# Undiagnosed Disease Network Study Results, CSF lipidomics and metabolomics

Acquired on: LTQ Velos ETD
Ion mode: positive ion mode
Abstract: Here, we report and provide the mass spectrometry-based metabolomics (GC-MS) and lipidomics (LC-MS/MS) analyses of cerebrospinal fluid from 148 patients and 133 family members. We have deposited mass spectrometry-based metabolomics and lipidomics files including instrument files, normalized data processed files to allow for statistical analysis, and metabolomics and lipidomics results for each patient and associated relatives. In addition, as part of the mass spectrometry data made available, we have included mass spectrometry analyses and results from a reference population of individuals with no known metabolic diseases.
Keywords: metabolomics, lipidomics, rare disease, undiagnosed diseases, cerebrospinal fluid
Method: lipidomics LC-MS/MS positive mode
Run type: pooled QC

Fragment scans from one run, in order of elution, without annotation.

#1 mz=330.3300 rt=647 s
330.3296:100 186.0587:55 313.3018:39 145.1050:33 312.2969:8 312.3186:6

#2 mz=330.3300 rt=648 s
313.3380:100 311.3565:7

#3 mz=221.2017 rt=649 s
203.1580:100 179.1755:31 175.2247:18 163.1761:15 137.1714:8 123.1211:7 204.1995:6 165.1885:6 113.1549:6 124.9965:5 147.1623:4 177.0904:4

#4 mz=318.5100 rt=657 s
318.5991:100 317.7243:22

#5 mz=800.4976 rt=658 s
744.6447:100 764.5933:42 740.5677:32 783.7328:24 782.6109:21 715.8743:17 482.2942:15 715.1400:14 742.5771:14 582.3740:11 737.5435:10 791.7412:9 785.0887:7 743.4559:7 741.5927:7 718.5134:7 712.5657:7 732.5259:6 778.6974:6 483.8632:6 756.3101:6 651.6078:5 524.4500:5 610.2107:5 754.9340:5 699.3847:5 709.4856:5 650.6469:5 772.1180:5 723.6006:4 727.1685:4 609.0775:4

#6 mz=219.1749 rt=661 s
201.1864:100 159.1339:84 161.1880:42 177.1241:37 177.9924:25 135.1671:20 202.0252:18 123.1231:17 173.1445:16 175.1713:15 109.1458:9 137.1646:6 113.0611:4 117.0334:4

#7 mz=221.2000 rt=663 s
203.1268:100 161.1320:23 163.1606:21 175.1564:15 165.1746:15 204.1701:14 179.0753:14 164.1759:11 189.2304:8 193.1249:7 147.0913:7 177.0939:6 95.1340:5

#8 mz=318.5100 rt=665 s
111.1503:100 301.3248:31 98.9601:13 157.1868:12 124.1261:10 122.0707:9 169.1728:7 179.1843:5 276.9574:5 271.7592:5 128.1703:5 164.1465:5 125.1373:5 271.1424:5 258.2671:5 78.0563:4 315.7209:4

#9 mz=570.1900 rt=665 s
521.1136:100 553.4976:40 552.5084:26 373.1039:21 371.1545:17 520.0707:7 551.5887:7 372.2712:7 512.3183:6 511.2547:5 510.2480:4

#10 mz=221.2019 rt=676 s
203.2135:100 161.1191:24 163.1907:15 165.1286:13 139.1830:6 135.1691:6 109.1347:4 149.1307:4 133.1190:4

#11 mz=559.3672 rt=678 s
503.3085:100 541.5250:34 499.2283:19 540.8924:18 542.4977:16 500.6104:12 501.2829:12 527.2720:11 427.3029:7 482.7841:6 485.4185:6 471.4163:6 429.2975:5 197.0898:5 523.3195:5 255.1993:4 456.0388:4

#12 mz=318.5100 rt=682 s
301.1891:100 300.1908:61 157.0642:45 99.1131:40 127.1410:27 259.1148:21 78.9261:17 258.1062:13 109.1068:11 110.1460:10 283.1435:10 123.1269:9 240.7366:7 272.1142:7 274.1598:7 290.0953:6 101.1403:6 260.1735:5 275.3199:5 164.1174:4

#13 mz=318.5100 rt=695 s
301.1811:100 157.1360:51 300.2599:26 97.0951:24 99.0358:23 127.1041:19 283.2773:14 169.1981:11 223.2001:10 258.9706:9 101.0800:9 241.2007:8 262.7327:8 243.1776:8 186.9568:7 143.0530:7 153.1324:6 205.2350:6 298.7403:5 231.2630:4 273.3058:4 125.1230:4 260.2184:4

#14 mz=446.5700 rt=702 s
147.1082:100 429.2846:28 128.1374:14 104.0988:11 411.3405:10 428.3626:9 430.2105:8

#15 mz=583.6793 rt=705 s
565.2917:100 525.4431:57 566.3484:56 523.3088:51 547.3649:43 453.3437:36 524.4706:29 548.2472:26 551.4365:24 509.3415:24 219.2101:23 539.0559:21 499.0886:19 267.1429:19 527.2090:19 507.3391:17 495.2661:17 521.4419:17 493.4850:16 467.3890:16 553.1193:15 539.8796:14 463.2127:13 425.0806:12 295.1190:12 337.3597:11 451.2599:11 409.0293:11 365.2299:11 353.1950:11 339.0979:10 309.1806:10 481.2145:9 251.1541:9 297.0209:9 351.1748:9

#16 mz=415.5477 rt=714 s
115.0483:100

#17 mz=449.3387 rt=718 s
431.2976:100 432.2993:19 389.2176:19 393.2823:14 391.3652:13 290.1499:12 141.1598:11 407.1992:11 403.3605:11 309.3297:10 289.2763:10 291.2586:9 405.2372:9 361.0324:9 373.3845:7 364.1633:7 123.1000:6 349.1412:6 421.3362:6 239.1801:6 319.2520:5 387.3240:5 334.9734:5 280.9837:4 440.9800:4

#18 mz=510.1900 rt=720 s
237.0804:100 239.0771:75 238.0810:33

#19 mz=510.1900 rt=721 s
461.1534:100 237.0643:13 239.0681:12 460.3548:5 238.0774:5

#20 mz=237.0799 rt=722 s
219.1048:100 104.1432:23 179.1093:19 177.1690:15 195.1346:11 123.1343:9 220.1134:9 109.0746:9 138.1599:9 209.2265:8 191.0543:8 194.1806:7 124.9648:6 134.9804:5 193.1649:5 218.2053:5 105.0906:4 163.1683:4

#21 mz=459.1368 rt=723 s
237.0803:100 163.0612:18 355.0712:11 221.0852:11 281.0523:5 285.0110:4 149.0455:4 299.0629:4

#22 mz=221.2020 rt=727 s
203.1352:100 179.2111:18 133.1452:17 163.1929:17 161.1710:16 204.0388:14 193.1859:13 164.9882:7 123.1112:7 177.0654:5 113.1207:4

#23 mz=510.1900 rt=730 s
237.0804:100 239.0769:70 238.0810:28

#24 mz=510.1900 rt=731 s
461.1282:100 237.0800:13 239.1285:9 493.3439:5 492.2064:4 238.1013:4

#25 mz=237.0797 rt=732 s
219.1228:100 179.1039:16 104.0159:16 177.0768:10 138.1301:9 191.1409:8 109.0984:7 220.0577:7 195.1605:7 105.1063:5 209.2060:5 161.1901:4 193.1786:4

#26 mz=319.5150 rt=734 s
301.3342:100 95.1310:12 287.2742:9 137.1519:7 302.3488:7 151.1212:7 149.1742:6 135.1224:6 263.2652:6 205.2318:6 121.0916:6 249.2869:6 221.2645:5 81.0391:5 165.1700:5 261.2148:5

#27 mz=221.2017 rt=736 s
203.1786:100 175.1614:30 193.2025:26 163.1891:23 179.1650:17 204.0904:14 125.0410:10 159.1596:10 165.1838:8 177.2159:7 149.1254:7 123.0992:6 162.0756:6 135.1732:6 121.1526:5 151.1743:4 119.1197:4

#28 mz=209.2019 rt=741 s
191.0878:100 182.1795:56 167.0536:42 149.0654:41 152.1749:32 153.1626:14 163.1740:12 124.1150:9 151.1671:9 135.1186:8 113.1181:5 177.1717:4

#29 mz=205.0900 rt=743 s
149.1179:100 187.1159:64 177.1693:29 145.1096:22 147.1443:13 188.1112:12 159.0306:10 99.1332:7 161.1555:7 162.1821:6 111.1471:4

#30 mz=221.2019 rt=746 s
203.1337:100 161.0795:35 193.2018:25 175.1058:23 163.1033:20 204.1302:18 179.1724:15 147.1558:11 113.1270:7 165.1251:7 151.1404:7 121.1031:6 136.9760:6 159.1746:6

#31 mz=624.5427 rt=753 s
467.3939:100 327.2229:51 624.5510:21 607.5854:21 273.1692:8 221.1075:6 177.0778:6 133.0882:5

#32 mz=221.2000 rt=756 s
203.1637:100 161.1771:23 163.0833:22 179.0863:18 176.9823:16 193.1710:14 137.0808:13 165.1459:7 204.2229:7 162.0907:6 123.1110:6 109.1440:5 125.0479:5 136.1606:5

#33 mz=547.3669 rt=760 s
547.3719:100 530.3609:69 529.2897:41 487.1134:14 489.1311:12 417.2645:11 210.2230:11 459.2691:9 503.3188:6 227.1681:5 488.0063:5 357.1295:5 462.9819:5 462.0332:5 123.0894:4 511.1774:4 527.7850:4 538.4462:4 351.2780:3 267.1457:3 453.2012:3 463.8662:3 485.5013:3 371.2310:3 490.1457:3 445.0770:3 473.3501:3

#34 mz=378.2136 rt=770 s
99.0442:100 97.0645:89 123.0807:78 360.2789:75 95.0849:72 141.0910:65 115.0754:62 279.3498:54 366.7684:53 270.0035:45 228.0103:45 120.0655:45 181.7945:42 113.0608:42

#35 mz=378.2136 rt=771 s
360.1778:100 361.1915:67 123.1391:32 292.9493:28 99.1026:28 318.3453:27 115.1288:26 157.1499:23 343.2833:22 342.2892:19 153.1676:18 248.2278:17 112.9255:17 101.0934:15 337.2316:14 278.1867:13 320.2343:12 333.7929:11 317.2519:10 137.1034:10 301.2884:10 336.1828:9 141.0488:9 321.0724:9 185.2101:9 297.0981:9 171.0919:7 234.2970:7 250.2024:7 202.1878:7 277.1079:7 291.1736:6 290.2431:6 346.4218:6 287.1823:6 252.1369:6

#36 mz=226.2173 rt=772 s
167.1548:100 100.1144:62 86.1130:57 166.1507:55 208.1339:48 150.1784:23 209.2151:22 123.1018:16 184.2253:10 169.2066:9 180.1317:8 193.1913:4

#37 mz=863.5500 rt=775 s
807.6395:100 564.2599:60 806.7042:57 845.3583:52 803.4344:39 833.5817:27 805.6705:24 810.2476:24 778.2663:22 837.7407:20 731.4688:19 779.2476:19 846.5161:17 645.4871:15 820.1179:15 589.1611:14 663.5939:13 780.5908:13 819.2976:13 799.6184:13 827.6177:13 782.5865:12 781.3212:12 605.4330:12 453.1644:12 775.6396:11 687.4339:10 831.7829:10 802.7393:10 818.3268:10 543.3300:9 575.4667:9 760.7585:9 733.5231:9 632.3651:8 559.2746:8

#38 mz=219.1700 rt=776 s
201.1315:100 191.1420:62 203.2440:49 177.1310:31 159.0329:21 161.1695:14 172.1267:13 177.9694:12 137.0437:11 121.0941:5

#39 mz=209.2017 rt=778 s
191.1178:100 149.1182:45 152.1498:38 167.0395:33 139.1138:18 192.1599:17 163.1787:16 153.1604:10 124.1499:10 151.1255:9 113.1197:6 135.1402:6 206.0832:4

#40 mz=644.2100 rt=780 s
595.1049:100 373.1044:23 609.3404:20 447.2180:18 371.1770:15 627.5807:13 357.0998:9 593.9196:9 372.1709:8 355.0854:7 222.9562:7 626.8293:7 225.0923:6 445.2214:5 459.2289:5 446.2507:4 586.1944:4
